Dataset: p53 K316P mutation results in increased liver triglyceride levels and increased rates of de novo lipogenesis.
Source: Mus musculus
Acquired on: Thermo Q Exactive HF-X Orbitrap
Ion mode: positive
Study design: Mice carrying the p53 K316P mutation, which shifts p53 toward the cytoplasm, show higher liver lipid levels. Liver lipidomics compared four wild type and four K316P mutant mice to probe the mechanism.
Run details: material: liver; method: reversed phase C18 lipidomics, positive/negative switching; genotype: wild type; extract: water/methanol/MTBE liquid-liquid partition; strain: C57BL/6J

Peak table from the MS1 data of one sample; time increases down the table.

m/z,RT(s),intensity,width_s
977.7914,899,8.0e6,15
683.5987,899,5.9e6,16
218.6731,899,4.7e6,8
647.5742,899,3.5e6,5
1843.6673,899,3.0e6,5
1092.7686,899,1.8e6,55
1809.5415,900,1.3e7,5
888.8072,900,1.1e7,8
685.6136,900,1.1e7,8
987.8355,900,1.0e7,22
1808.5377,900,6.9e6,5
1817.6519,900,5.3e6,7
1026.9411,900,4.2e6,14
1201.8635,900,3.0e6,23
664.4573,900,3.0e6,23
973.8156,900,1.9e6,15
974.9119,902,2.7e7,9
899.7465,902,2.6e7,7
948.8953,902,2.4e7,7
951.7781,902,2.4e7,11
962.9105,902,1.8e7,7
1770.5734,902,1.8e7,7
1796.5925,902,1.7e7,7
1000.9288,902,1.7e7,9
914.8265,902,1.3e7,10
1744.5590,902,1.3e7,7
1765.6224,902,1.0e7,5
606.6548,902,9.9e6,5
1791.6383,902,9.4e6,7
1822.6053,902,9.3e6,8
921.8279,902,6.9e6,12
862.7869,902,4.7e6,9
1848.6212,902,4.1e6,7
282.2793,902,2.2e6,119
988.9272,903,2.3e7,10
938.8581,903,1.5e7,19
1014.9432,903,1.1e7,12
922.8766,903,6.7e6,7
873.7306,903,6.1e6,5
943.8073,903,5.7e6,14
630.6187,903,3.3e6,12
860.7685,903,3.1e6,9
929.7555,903,2.8e6,22
979.7976,903,2.5e6,11
326.3782,903,1.8e6,33
1943.5256,904,1.4e7,5
917.7931,904,1.3e7,7
1153.0109,904,7.9e6,20
1942.5244,904,6.6e6,5
1179.0268,904,4.0e6,18
884.8801,904,3.5e6,7
1041.9608,904,2.9e6,12
611.5398,904,2.5e6,5
551.6325,904,1.8e6,147
1007.8834,906,2.2e7,7
834.7919,906,6.6e6,7
745.6321,906,2.1e6,62
1202.8629,906,1.9e6,143
617.5142,906,1.1e6,11
383.3674,907,1.3e7,7
887.8288,907,1.2e7,5
740.6766,907,8.3e6,163
687.6020,907,5.9e6,5
988.8376,907,5.9e6,20
777.7701,907,5.5e6,7
1327.1294,907,4.4e6,7
861.8124,907,4.4e6,5
856.8142,907,3.6e6,8
994.8774,907,3.1e6,31
768.5546,907,2.8e6,110
919.7178,907,1.7e6,34
598.4914,907,1.6e6,64
810.7543,907,1.5e6,84
945.7759,907,1.5e6,60
970.8799,908,1.6e7,14
1032.8977,908,1.3e7,11
1034.9097,908,1.2e7,14
615.5716,908,1.0e7,14
645.5823,908,1.0e7,11
949.8117,908,6.5e6,14
1883.5594,908,6.1e6,5
906.7639,908,5.4e6,11
901.7265,908,4.4e6,18
811.6050,908,2.8e6,116
975.8301,908,2.2e6,12
1004.8143,908,2.1e6,10
1060.9274,908,2.1e6,26
1129.0119,910,2.9e7,8
619.5669,910,2.5e7,7
1155.0274,910,1.7e7,12
1102.9965,910,1.5e7,7
643.6026,910,9.2e6,7
845.7964,910,8.9e6,10
1133.9670,910,7.0e6,8
829.7286,910,7.0e6,8
831.7444,910,5.1e6,7
1056.9855,910,3.6e6,5
1159.9817,910,3.4e6,11
618.5556,910,2.6e6,10
875.7104,910,1.7e6,25
867.7788,911,3.4e7,8
1008.8954,911,3.0e7,18
893.7933,911,2.0e7,8
593.5509,911,1.4e7,8
819.7806,911,1.0e7,5
871.8127,911,1.0e7,10
647.5979,911,6.0e6,10
920.9027,911,3.9e6,5
1013.8508,911,3.9e6,19
991.8801,911,3.8e6,11
990.8870,911,3.7e6,10
1107.9521,911,3.1e6,5
1051.0190,911,2.5e6,5
939.7791,911,2.2e6,7
588.5437,911,2.0e6,11
1020.8963,911,1.7e6,14
806.7304,911,1.2e6,8
866.8178,912,1.7e7,8
561.5251,912,1.5e7,8
898.8940,912,9.4e6,7
815.7472,912,6.7e6,7
621.5817,912,6.4e6,10
810.7920,912,5.9e6,7
681.5823,912,4.4e6,15
946.9198,912,3.6e6,7
613.5752,912,2.7e6,7
976.8329,912,2.4e6,14
709.6137,912,1.8e6,12
1535.4407,912,1.7e6,8
858.8096,912,1.5e6,7
566.5230,912,1.3e6,7
617.5876,914,2.0e7,7
655.5668,914,1.9e7,12
964.8743,914,1.3e7,6
620.6062,914,6.3e6,7
741.6803,914,4.0e6,146
904.7485,914,3.4e6,27
969.8227,914,3.4e6,7
1003.8077,914,2.5e6,11
673.6160,914,2.5e6,10
1016.9035,914,1.7e6,5
769.7109,914,1.2e6,10
1181.0436,915,5.6e6,18
1059.0012,915,5.4e6,7
1958.5788,915,5.0e6,6
616.5752,915,4.3e6,15
817.8013,915,2.9e6,5
769.5579,915,1.7e6,76
618.6200,915,1.6e6,7
1005.8237,917,4.3e6,12
996.8936,917,3.4e6,26
637.5567,917,2.9e6,7
665.5877,917,2.0e6,5
1207.0569,917,1.8e6,18
663.3369,917,1.0e6,15
791.7856,918,2.6e7,7
685.6135,918,2.5e7,8
940.8712,918,1.8e7,14
989.8514,918,1.5e7,12
923.8438,918,9.1e6,14
945.8239,918,5.9e6,14
808.8114,918,5.5e6,7
813.7683,918,5.4e6,7
369.4288,918,3.4e6,168
1068.9878,918,2.9e6,11
711.6308,918,2.1e6,15
1107.7890,918,1.3e6,7
914.8553,919,2.7e7,12
1010.9104,919,2.0e7,25
953.7939,919,1.6e7,10
897.8284,919,1.6e7,7
641.5871,919,1.3e7,8
1016.9587,919,1.2e7,10
1002.9432,919,1.0e7,10
919.8091,919,1.0e7,12
979.8095,919,1.0e7,10
1028.9583,919,6.4e6,11
1042.9750,919,6.2e6,11
613.5530,919,3.9e6,7
1015.8666,919,2.1e6,29
712.6442,919,1.6e6,59
862.7856,919,1.2e6,55
861.7726,919,9.3e5,8
927.7774,921,1.7e7,7
990.9419,921,1.5e7,7
976.9268,921,1.2e7,7
966.8873,921,8.0e6,14
949.8578,921,3.1e6,12
268.2637,921,2.6e6,169
1022.9100,921,1.4e6,16
815.7015,921,1.4e6,79
332.3313,921,1.1e6,139
795.7285,921,1.1e6,11
821.7435,921,9.8e5,49
1411.2180,922,7.8e6,8
950.9102,922,4.2e6,7
971.8330,922,2.2e6,11
1451.9941,922,1.8e6,53
949.8959,922,1.8e6,11
682.6370,922,1.5e6,7
865.8043,922,1.0e6,7
369.3518,923,2.3e7,7
885.7886,923,2.0e7,7
687.6289,923,1.9e7,14
964.9228,923,3.8e6,5
551.5392,923,3.2e6,8
667.6027,923,3.0e6,10
579.5717,923,2.6e6,10
961.8063,923,1.6e6,5
632.6334,925,3.7e6,12
806.7964,925,2.6e6,12
768.7080,925,2.2e6,141
533.5297,925,1.8e6,10
863.7848,925,1.7e6,7
811.7564,925,1.5e6,20
467.4099,925,1.3e6,131
1804.0179,925,1.1e6,5
1131.0279,926,3.0e7,8
1157.0432,926,1.7e7,11
831.7443,926,8.6e6,7
1006.9749,926,6.1e6,7
1135.9835,926,5.9e6,8
858.8281,926,4.8e6,7
1109.9672,926,3.4e6,8
1161.9986,926,3.1e6,11
681.6331,926,2.1e6,16
561.5612,926,2.0e6,7
1215.1225,926,1.8e6,5
1151.9556,926,1.3e6,5
994.8883,926,1.2e6,8
836.7697,926,1.2e6,65
1105.0122,928,1.7e7,7
645.6183,928,1.2e7,12
942.8876,928,9.4e6,19
1032.9908,928,5.9e6,10
832.8130,928,5.5e6,8
805.7292,928,3.6e6,7
806.7315,928,3.2e6,7
1078.9950,928,3.2e6,6
535.5457,928,3.0e6,12
559.5457,928,3.0e6,8
837.7708,928,2.1e6,11
1062.9394,928,1.5e6,19
808.7394,928,1.1e6,65
894.7039,928,1.0e6,41
643.6031,929,1.5e7,8
647.5979,929,5.2e6,10
1183.0575,929,4.3e6,20
1394.1917,929,3.7e6,8
1015.9638,929,3.5e6,7
671.6333,929,3.1e6,8
977.8436,929,1.7e6,10
1573.2699,929,1.5e6,8
1139.0344,929,1.4e6,11
563.5405,930,3.0e7,8
920.8642,930,2.1e7,8
946.8798,930,2.0e7,12
972.8958,930,1.8e7,11
921.8248,930,1.3e7,8
1036.9258,930,9.3e6,14
899.8435,930,8.8e6,8
240.2323,930,3.6e6,67
675.6291,930,3.0e6,10
1018.9181,930,2.3e6,8
1000.9710,930,2.2e6,5
1016.8699,930,1.3e6,19
929.7546,930,1.1e6,14
616.5754,930,9.8e5,10
812.5477,930,9.5e5,105
869.7939,932,2.5e7,7
589.5561,932,2.3e7,8
895.8099,932,1.8e7,8
847.8133,932,8.1e6,7
621.5820,932,5.2e6,10
873.8281,932,4.7e6,10
948.9342,932,4.2e6,5
934.9183,932,3.2e6,5
673.6141,932,3.2e6,12
787.6047,932,2.8e6,106
649.6129,932,2.7e6,11
872.8435,932,1.7e6,10
1114.0111,932,1.6e6,10
912.8547,932,1.3e6,10
561.5248,932,1.1e6,5
617.5873,933,3.2e7,10
838.8230,933,1.5e7,7
537.5243,933,1.2e7,10
843.7784,933,1.2e7,7
894.8474,933,8.1e6,10
998.9099,933,5.6e6,15
992.9041,933,5.5e6,6
974.9507,933,2.8e6,10
846.8274,933,2.8e6,10
339.3453,933,1.4e6,143
573.5606,933,1.2e6,7
889.8031,933,1.1e6,10
682.5983,933,9.0e5,120
1467.0092,933,8.1e5,37
994.9180,934,3.4e6,15
884.8441,934,3.3e6,7
613.5729,934,2.6e6,7
1125.0455,934,1.9e6,5
886.8405,934,1.9e6,5
1209.0734,934,1.5e6,16
1063.9478,934,1.2e6,14
792.5552,934,8.1e5,54
1012.9263,936,2.1e7,15
786.6012,936,5.9e6,133
810.6010,936,5.2e6,128
1017.8827,936,2.2e6,14
715.6601,936,2.1e6,12
695.6337,936,1.7e6,12
977.8885,936,1.6e6,11
1431.2342,936,1.4e6,8
918.7557,936,1.3e6,54
1020.9268,936,1.2e6,14
383.3159,936,1.1e6,120
892.7416,936,9.9e5,66
927.7414,936,9.9e5,54
535.4729,936,9.9e5,46
1083.0063,936,8.1e5,8
358.3682,936,8.0e5,124
968.9041,937,6.2e6,16
951.8749,937,3.0e6,14
713.6454,937,2.8e6,10
1089.0162,937,2.6e6,6
1097.0161,937,2.2e6,7
971.8395,937,1.4e6,8
549.5612,937,1.3e6,12
1115.0317,937,1.3e6,11
820.8131,937,1.2e6,5
868.7405,937,1.2e6,82
898.8564,938,2.1e6,5
1405.2208,938,1.9e6,7
973.8503,938,1.4e6,11
742.6831,938,1.2e6,128
1024.9248,938,9.8e5,18
1127.0631,940,1.9e7,7
965.8519,940,1.2e7,11
634.5859,940,6.9e6,10
943.8916,940,6.5e6,19
925.8595,940,5.0e6,21
981.8250,940,4.2e6,10
1007.8408,940,4.1e6,11
1110.0346,940,3.2e6,7
1030.9750,940,3.0e6,11
669.6182,940,2.8e6,18
995.9214,940,2.6e6,14
948.8454,940,1.5e6,16
642.5909,940,1.2e6,11
813.6860,940,1.1e6,70
591.5360,940,1.1e6,12
687.6291,941,2.3e7,12
635.5979,941,1.9e7,7
689.6441,941,1.9e7,8
991.8674,941,1.1e7,11
939.8361,941,1.0e7,8
1044.9907,941,3.8e6,10
1071.0060,941,3.2e6,11
1056.9898,941,3.0e6,12
955.8091,941,2.9e6,5
1018.9751,941,2.7e6,10
1004.9582,941,2.4e6,7
605.5865,941,1.7e6,7
1061.0227,941,1.4e6,14
885.7871,941,1.3e6,18
411.3472,941,9.4e5,112
766.6921,941,8.6e5,111
795.7278,941,7.1e5,109
663.6280,943,1.3e7,8
913.8205,943,4.6e6,7
1185.0732,943,3.2e6,12
565.5203,943,1.4e6,46
1840.5229,943,1.3e6,10
710.6296,943,7.1e5,112
1159.0591,944,1.0e7,10
1479.2790,944,6.4e6,8
579.5720,944,4.3e6,8
859.7748,944,2.8e6,11
1035.0073,944,2.6e6,8
607.6020,944,2.3e6,8
1137.9970,944,1.8e6,8
1164.0141,944,1.6e6,8
1141.0479,944,1.5e6,22
1167.0658,944,1.3e6,11
1211.0894,944,1.0e6,25
663.3366,944,7.3e5,21
782.7233,944,6.5e5,10
758.5699,945,1.4e7,130
1133.0437,945,1.0e7,8
807.5738,945,4.2e6,82
760.5834,945,3.5e6,143
784.5835,945,3.3e6,76
886.8605,945,3.0e6,8
833.7606,945,2.6e6,7
834.6018,945,2.4e6,77
764.5241,945,2.1e6,91
589.5927,945,1.9e6,8
831.7445,945,1.6e6,8
1017.9796,945,1.4e6,5
